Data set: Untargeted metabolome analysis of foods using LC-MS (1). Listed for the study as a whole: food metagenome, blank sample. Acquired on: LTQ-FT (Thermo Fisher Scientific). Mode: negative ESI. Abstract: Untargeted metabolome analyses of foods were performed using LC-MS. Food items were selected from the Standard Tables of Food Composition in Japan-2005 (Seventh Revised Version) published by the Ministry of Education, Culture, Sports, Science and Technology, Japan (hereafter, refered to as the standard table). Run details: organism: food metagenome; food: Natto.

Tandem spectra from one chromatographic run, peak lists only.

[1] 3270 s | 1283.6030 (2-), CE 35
- very strong [50-100%]: 1189.500, 1377.642
- strong [20-50%]: 1265.619
- medium [5-20%]: 1147.413, 1264.503, 1335.359
- weak [0-5%]: 1084.882, 1190.125, 1231.552, 1248.566, 1252.817, 1419.459

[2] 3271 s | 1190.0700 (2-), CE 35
- very strong [50-100%]: 1147.528
- strong [20-50%]: 1043.495, 1129.540, 1148.517
- medium [5-20%]: 719.509, 763.381, 881.628, 925.436, 967.426, 1009.649, 1025.580, 1044.547, 1061.527, 1130.524, 1231.518
- weak [0-5%]: 863.426, 926.420, 968.607

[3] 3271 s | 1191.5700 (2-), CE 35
- very strong [50-100%]: 1130.672, 1148.558
- strong [20-50%]: 968.539, 1044.593, 1129.953, 1131.720, 1147.718, 1149.625
- medium [5-20%]: 882.526, 925.547, 926.480, 967.490, 969.510, 1010.549, 1026.589, 1043.855, 1045.554, 1232.564

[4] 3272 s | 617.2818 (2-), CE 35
- very strong [50-100%]: 242.210, 276.151
- strong [20-50%]: 572.459, 598.273, 599.383
- medium [5-20%]: 243.288, 259.270, 277.252, 337.213, 355.458, 356.346, 389.351, 390.338, 485.252, 487.392, 503.505, 573.561, 594.368

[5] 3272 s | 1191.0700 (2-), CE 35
- very strong [50-100%]: 1130.513, 1148.560
- strong [20-50%]: 1044.484, 1147.512
- medium [5-20%]: 881.493, 882.534, 926.466, 967.568, 968.501, 1009.569, 1010.539, 1026.587, 1043.532, 1129.442, 1131.656, 1149.572, 1231.495, 1232.540

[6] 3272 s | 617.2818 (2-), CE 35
- very strong [50-100%]: 594.205
- medium [5-20%]: 573.385, 1129.599
- weak [0-5%]: 564.310

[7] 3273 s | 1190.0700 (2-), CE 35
- very strong [50-100%]: 1129.526, 1147.562
- strong [20-50%]: 967.468, 1148.612
- medium [5-20%]: 763.591, 881.418, 925.493, 1009.553, 1025.599, 1043.490, 1044.578, 1061.491, 1130.582, 1231.572
- weak [0-5%]: 968.485, 1010.470, 1026.667, 1085.502

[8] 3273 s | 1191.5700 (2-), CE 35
- very strong [50-100%]: 1130.582, 1148.562, 1149.541
- strong [20-50%]: 968.464, 1044.435, 1131.576, 1147.504
- medium [5-20%]: 882.571, 926.451, 927.400, 967.398, 969.557, 1010.543, 1011.517, 1026.512, 1045.534, 1129.490, 1232.575

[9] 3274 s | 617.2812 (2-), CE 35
- very strong [50-100%]: 594.203
- medium [5-20%]: 573.335, 1129.453
- weak [0-5%]: 564.288

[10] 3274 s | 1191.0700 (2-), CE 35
- very strong [50-100%]: 1130.559, 1148.602
- strong [20-50%]: 968.500, 1044.592, 1129.633, 1147.658, 1149.618
- medium [5-20%]: 882.442, 925.372, 926.479, 967.565, 1009.698, 1010.509, 1026.274, 1043.470, 1131.552, 1231.552, 1232.670

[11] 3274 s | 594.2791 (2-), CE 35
- very strong [50-100%]: 573.308
- medium [5-20%]: 493.389, 525.331, 534.360, 543.379, 564.220, 1069.567, 1129.629
- weak [0-5%]: 552.407, 811.605

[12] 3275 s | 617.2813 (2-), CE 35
- very strong [50-100%]: 594.211
- medium [5-20%]: 573.293, 1129.598
- weak [0-5%]: 564.328, 599.360

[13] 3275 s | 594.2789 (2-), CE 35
- very strong [50-100%]: 573.366
- medium [5-20%]: 525.357, 534.275, 543.414, 564.305, 1069.539, 1129.596
- weak [0-5%]: 493.431, 552.493, 811.606

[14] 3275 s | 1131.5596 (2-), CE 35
- very strong [50-100%]: 1073.625, 1189.583
- strong [20-50%]: 1114.467
- medium [5-20%]: 632.418, 659.421, 750.426, 764.576, 821.829, 883.765, 951.489, 969.760, 1006.129, 1027.663, 1074.622, 1087.708, 1101.663, 1113.555, 1190.557

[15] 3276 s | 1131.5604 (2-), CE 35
- very strong [50-100%]: 1073.633, 1189.621
- medium [5-20%]: 1112.385, 1113.478, 1189.002
- weak [0-5%]: 950.478, 1095.472

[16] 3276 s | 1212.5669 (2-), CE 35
- very strong [50-100%]: 1194.495
- strong [20-50%]: 1168.502, 1189.582, 1190.444, 1192.978, 1195.254, 1202.458, 1349.840
- medium [5-20%]: 1025.443, 1073.446, 1097.478, 1150.484, 1181.616, 1182.374, 1191.304, 1203.195, 1233.401, 1351.562

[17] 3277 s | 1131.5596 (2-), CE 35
- very strong [50-100%]: 1073.528, 1189.508
- strong [20-50%]: 1074.698, 1190.522
- medium [5-20%]: 820.103, 885.413, 1113.420, 1996.200
- weak [0-5%]: 557.224, 796.192, 819.227, 927.653, 951.283, 1087.418, 1092.222, 1973.566, 1978.672, 1983.523

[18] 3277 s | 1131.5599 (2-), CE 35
- very strong [50-100%]: 1073.573, 1189.636
- medium [5-20%]: 1112.791, 1188.998
- weak [0-5%]: 1111.929, 1113.738

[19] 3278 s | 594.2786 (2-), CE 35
- very strong [50-100%]: 573.302
- medium [5-20%]: 525.461, 534.328, 543.327, 564.249, 1069.521, 1129.572
- weak [0-5%]: 493.508, 552.456, 811.567

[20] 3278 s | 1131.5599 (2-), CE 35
- very strong [50-100%]: 1073.546, 1189.571
- strong [20-50%]: 1074.569, 1190.538

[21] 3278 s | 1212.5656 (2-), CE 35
- very strong [50-100%]: 1194.675
- strong [20-50%]: 1168.563, 1190.439, 1191.922
- medium [5-20%]: 650.011, 1073.500, 1110.853, 1120.055, 1150.377, 1181.842, 1182.713, 1191.125, 1193.480, 1195.703, 1197.846, 1202.660, 1234.654, 1235.400

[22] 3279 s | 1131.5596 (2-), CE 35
- very strong [50-100%]: 1073.574, 1189.568
- weak [0-5%]: 1074.536, 1190.511

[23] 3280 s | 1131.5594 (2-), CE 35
- very strong [50-100%]: 1073.553, 1189.611
- medium [5-20%]: 1113.542
- weak [0-5%]: 1112.355

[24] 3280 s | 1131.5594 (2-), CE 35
- very strong [50-100%]: 1073.639, 1074.589, 1189.573, 1190.529

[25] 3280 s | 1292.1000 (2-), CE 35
- very strong [50-100%]: 1189.567, 1393.639
- strong [20-50%]: 1392.936
- medium [5-20%]: 1127.413, 1190.522, 1231.442, 1351.535, 1391.488, 1394.528
- weak [0-5%]: 1067.310, 1085.588, 1147.590, 1191.588, 1232.437, 1249.651, 1352.655, 1434.813

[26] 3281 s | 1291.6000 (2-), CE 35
- very strong [50-100%]: 1189.489, 1393.412
- strong [20-50%]: 1190.609, 1248.317, 1351.630
- medium [5-20%]: 627.518, 874.588, 877.489, 898.582, 915.581, 984.810, 1043.312, 1065.189, 1085.512, 1147.272, 1207.068, 1255.220, 1273.828

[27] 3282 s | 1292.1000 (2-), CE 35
- very strong [50-100%]: 1189.509, 1393.543
- strong [20-50%]: 1190.528, 1351.550, 1394.559
- medium [5-20%]: 1085.587, 1127.457, 1231.454, 1232.445, 1352.657, 1392.843
- weak [0-5%]: 1086.443, 1128.585, 1147.614, 1191.265, 1247.627, 1310.479, 1391.396

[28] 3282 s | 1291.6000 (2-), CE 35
- very strong [50-100%]: 1189.605, 1351.532, 1393.694
- strong [20-50%]: 1065.759, 1127.585, 1231.386, 1391.510, 1392.895
- medium [5-20%]: 765.582, 879.529, 1041.661, 1043.259, 1059.682, 1085.426, 1147.719, 1190.542, 1248.651, 1249.692

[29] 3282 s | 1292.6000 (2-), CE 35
- very strong [50-100%]: 1189.561, 1393.507
- strong [20-50%]: 1190.548, 1394.560
- medium [5-20%]: 1127.438, 1231.476, 1351.529, 1352.633
- weak [0-5%]: 1085.540, 1128.484, 1147.616, 1191.649, 1232.486

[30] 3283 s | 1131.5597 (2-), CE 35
- very strong [50-100%]: 1073.623, 1189.591
- strong [20-50%]: 1074.674, 1190.575

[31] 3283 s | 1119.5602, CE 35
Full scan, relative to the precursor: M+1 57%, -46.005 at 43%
- very strong [50-100%]: 1101.100
- strong [20-50%]: 1074.175, 1075.445, 1096.874
- medium [5-20%]: 833.677, 921.537, 937.603, 1019.187, 1057.507, 1066.920, 1068.562, 1083.383, 1088.633, 1089.614, 1092.203, 1093.249
- weak [0-5%]: 728.732, 827.529

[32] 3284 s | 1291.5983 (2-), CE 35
- very strong [50-100%]: 1189.554, 1393.596
- strong [20-50%]: 1351.539
- medium [5-20%]: 1085.440, 1127.462, 1190.516, 1231.453, 1392.890, 1394.510
- weak [0-5%]: 1067.434, 1147.540, 1352.477

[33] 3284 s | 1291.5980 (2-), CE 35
- very strong [50-100%]: 1189.580, 1393.584
- strong [20-50%]: 1190.571, 1394.571
- medium [5-20%]: 1231.367, 1351.534, 1352.627, 1392.984
- weak [0-5%]: 1085.583, 1086.588, 1127.435, 1128.556, 1232.492

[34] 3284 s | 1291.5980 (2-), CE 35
- very strong [50-100%]: 1189.614
- strong [20-50%]: 1351.663, 1391.665, 1393.627
- medium [5-20%]: 1041.552, 1067.485, 1085.723, 1127.461, 1147.386, 1190.504, 1231.743, 1248.554, 1249.684, 1255.153, 1273.643, 1349.851, 1392.574
- weak [0-5%]: 1272.538

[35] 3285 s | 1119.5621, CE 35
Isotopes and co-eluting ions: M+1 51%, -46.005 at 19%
- very strong [50-100%]: 1101.534
- strong [20-50%]: 1075.567, 1100.584
- medium [5-20%]: 680.657, 980.596, 1074.697, 1078.906, 1083.516, 1087.422, 1089.713, 1092.510, 1097.007
- weak [0-5%]: 871.552, 960.661, 973.861, 1077.869, 1088.313, 1102.347

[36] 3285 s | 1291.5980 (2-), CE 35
- very strong [50-100%]: 1189.584, 1190.562, 1393.631, 1394.577
- strong [20-50%]: 1191.549, 1352.567, 1395.558
- medium [5-20%]: 1127.529, 1128.551, 1231.568, 1232.525, 1351.552, 1353.621
- weak [0-5%]: 1085.518, 1086.521, 1147.618, 1148.698, 1393.028

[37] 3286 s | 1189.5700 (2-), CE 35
- very strong [50-100%]: 1129.588, 1147.539
- strong [20-50%]: 967.615, 1043.592
- medium [5-20%]: 749.526, 763.515, 881.515, 925.517, 1009.589, 1025.579
- weak [0-5%]: 605.594, 719.524, 809.503, 863.528, 899.676, 907.251, 949.519, 1061.606

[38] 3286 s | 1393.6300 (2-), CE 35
- very strong [50-100%]: 1247.472, 1351.474
- strong [20-50%]: 1187.610, 1205.542, 1289.509, 1333.685
- medium [5-20%]: 673.524, 835.614, 877.376, 967.559, 1025.474, 1033.340, 1043.527, 1169.650, 1229.510, 1231.432, 1375.345
- weak [0-5%]: 991.476

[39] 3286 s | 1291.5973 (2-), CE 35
- very strong [50-100%]: 1189.570, 1393.597
- strong [20-50%]: 1190.616, 1394.562, 1978.423
- medium [5-20%]: 1127.485, 1231.443, 1351.608, 1352.691
- weak [0-5%]: 1085.499, 1128.612, 1232.599

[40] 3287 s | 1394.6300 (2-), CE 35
- very strong [50-100%]: 1247.585, 1351.512
- strong [20-50%]: 1187.521, 1205.509, 1248.575, 1333.573, 1334.514, 1352.571
- medium [5-20%]: 877.507, 967.563, 1169.477, 1188.591, 1206.655, 1229.554, 1289.400, 1290.480, 1375.445, 1376.511

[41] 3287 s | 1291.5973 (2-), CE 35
- very strong [50-100%]: 1189.593, 1190.584, 1393.625, 1394.556
- strong [20-50%]: 1191.586, 1352.599, 1395.565, 1985.358
- medium [5-20%]: 1085.525, 1127.445, 1128.516, 1231.454, 1232.475, 1351.600, 1353.623
- weak [0-5%]: 1067.504, 1086.574, 1147.661

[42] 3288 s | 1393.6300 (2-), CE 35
- very strong [50-100%]: 1205.553, 1247.568, 1333.599, 1351.552
- strong [20-50%]: 1187.641, 1229.443, 1289.399
- medium [5-20%]: 877.551, 967.455, 991.367, 1009.406, 1025.597, 1043.562, 1051.570, 1169.491, 1231.514, 1246.956, 1375.615

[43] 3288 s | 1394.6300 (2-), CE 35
- very strong [50-100%]: 1247.534, 1351.499
- strong [20-50%]: 877.396, 1187.533, 1188.562, 1205.605, 1248.485, 1289.498, 1333.556, 1334.575, 1352.584
- medium [5-20%]: 967.459, 1169.548, 1206.589, 1229.414, 1290.541, 1375.501, 1435.476

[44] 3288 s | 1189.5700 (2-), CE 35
- very strong [50-100%]: 1129.586, 1147.605
- strong [20-50%]: 967.492, 1043.527
- medium [5-20%]: 719.461, 763.490, 863.500, 881.642, 907.442, 925.537, 1009.663, 1025.569, 1061.524
- weak [0-5%]: 749.503, 871.461, 899.744, 923.553, 1231.520

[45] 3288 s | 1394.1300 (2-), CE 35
- very strong [50-100%]: 1247.577, 1351.537
- strong [20-50%]: 1187.525, 1205.536, 1289.512, 1333.579, 1375.510
- medium [5-20%]: 877.537, 967.617, 1009.433, 1025.590, 1033.307, 1043.478, 1169.553, 1229.406, 1231.498, 1331.455, 1435.450

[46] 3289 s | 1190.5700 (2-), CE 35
- very strong [50-100%]: 1129.520, 1147.521, 1148.563
- strong [20-50%]: 967.419, 1043.471, 1130.515
- medium [5-20%]: 719.523, 763.523, 881.510, 925.445, 926.538, 968.619, 985.557, 1009.488, 1010.583, 1025.448, 1026.441, 1044.491

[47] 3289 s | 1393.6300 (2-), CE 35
- very strong [50-100%]: 1205.594, 1247.656, 1333.550, 1351.534
- strong [20-50%]: 1187.540, 1289.498, 1375.429
- medium [5-20%]: 877.526, 949.396, 967.470, 1025.541, 1043.437, 1051.516, 1169.654, 1229.442, 1231.615, 1247.035
- weak [0-5%]: 791.520

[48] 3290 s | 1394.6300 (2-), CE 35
- very strong [50-100%]: 1247.510, 1351.581
- strong [20-50%]: 1187.504, 1205.552, 1289.443, 1333.505, 1352.644
- medium [5-20%]: 877.452, 1025.603, 1169.550, 1188.527, 1206.503, 1229.452, 1248.493, 1290.443, 1334.695, 1375.407, 1435.453

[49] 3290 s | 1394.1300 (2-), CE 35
- very strong [50-100%]: 1247.465, 1351.524
- strong [20-50%]: 1187.593, 1205.551, 1333.538
- medium [5-20%]: 835.600, 877.378, 967.524, 991.309, 1025.514, 1043.553, 1051.579, 1169.493, 1229.596, 1231.486, 1289.505, 1375.419, 1435.460

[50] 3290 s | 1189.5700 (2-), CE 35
- very strong [50-100%]: 1129.599, 1147.504
- strong [20-50%]: 967.475, 1043.484
- medium [5-20%]: 719.454, 749.431, 763.430, 881.474, 925.535, 1009.501, 1025.542, 1061.567
- weak [0-5%]: 605.447, 863.510, 891.426, 899.523, 949.514, 1085.491

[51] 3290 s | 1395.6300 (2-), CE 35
- very strong [50-100%]: 1248.552, 1352.539
- strong [20-50%]: 1188.545, 1206.609, 1290.456, 1334.490, 1353.607
- medium [5-20%]: 878.468, 968.507, 1026.483, 1187.736, 1207.604, 1230.335, 1247.640, 1249.580, 1335.603, 1351.523, 1376.485

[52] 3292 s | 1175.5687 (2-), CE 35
- very strong [50-100%]: 957.631, 1393.540
- medium [5-20%]: 1984.607
- weak [0-5%]: 999.614, 1131.691, 1157.729, 1351.605

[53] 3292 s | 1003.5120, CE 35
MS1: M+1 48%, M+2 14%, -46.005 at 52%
- very strong [50-100%]: 960.483, 974.643, 986.541
- strong [20-50%]: 930.731, 982.125, 985.154
- medium [5-20%]: 569.382, 588.624, 647.479, 678.274, 684.556, 729.624, 795.685, 889.451, 959.441, 970.711, 972.290, 983.231

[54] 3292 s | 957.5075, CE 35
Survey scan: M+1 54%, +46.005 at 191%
- very strong [50-100%]: 939.479
- strong [20-50%]: 473.474, 541.530, 631.540, 749.559, 811.436, 895.405, 938.804
- medium [5-20%]: 587.301, 613.503, 767.675
- weak [0-5%]: 424.873, 441.518, 453.524, 543.634, 793.623, 900.093, 913.508

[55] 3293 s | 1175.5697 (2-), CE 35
- very strong [50-100%]: 1157.154, 1966.224
- strong [20-50%]: 743.698, 773.622, 1012.219, 1012.879, 1013.749, 1026.615, 1037.167, 1131.752, 1133.586, 1143.557, 1144.631, 1152.880, 1156.275, 1159.681, 1161.000, 1992.793

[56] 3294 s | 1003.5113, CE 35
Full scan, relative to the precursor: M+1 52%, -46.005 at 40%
- very strong [50-100%]: 959.545, 972.644, 973.596, 984.679, 985.441
- strong [20-50%]: 586.410, 647.536, 759.460, 940.800, 986.623
- medium [5-20%]: 522.125, 628.705, 646.746, 730.468, 880.716, 944.501, 946.011, 958.697

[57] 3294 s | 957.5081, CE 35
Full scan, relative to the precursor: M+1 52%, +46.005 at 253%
- very strong [50-100%]: 541.507, 631.467, 939.680
- strong [20-50%]: 473.536, 749.531, 811.614, 895.456, 938.967
- medium [5-20%]: 425.217, 453.415, 465.388, 587.358, 613.509, 649.578, 767.661, 793.532
- weak [0-5%]: 471.455, 645.502

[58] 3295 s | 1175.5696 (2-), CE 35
- very strong [50-100%]: 671.349, 806.674, 995.228, 1030.278, 1115.639, 1131.757, 1144.341, 1157.562, 1160.874, 1834.664
- strong [20-50%]: 625.574, 628.478, 1047.580, 1132.449, 1158.754, 1902.986, 1957.734, 1984.203

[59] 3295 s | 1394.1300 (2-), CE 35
- very strong [50-100%]: 1247.521, 1333.535, 1351.600
- strong [20-50%]: 1187.520, 1205.597, 1289.453, 1375.533
- medium [5-20%]: 877.462, 949.344, 967.555, 1025.636, 1033.417, 1043.449, 1051.562, 1169.552, 1229.425, 1231.572, 1435.377

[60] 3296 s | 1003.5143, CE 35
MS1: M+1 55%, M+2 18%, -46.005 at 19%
- very strong [50-100%]: 973.748
- strong [20-50%]: 959.533, 972.624, 984.673, 985.463
- medium [5-20%]: 526.483, 646.594, 650.790, 691.164, 730.396, 776.280, 799.621, 871.873, 887.577, 901.713, 941.634, 961.655, 982.233
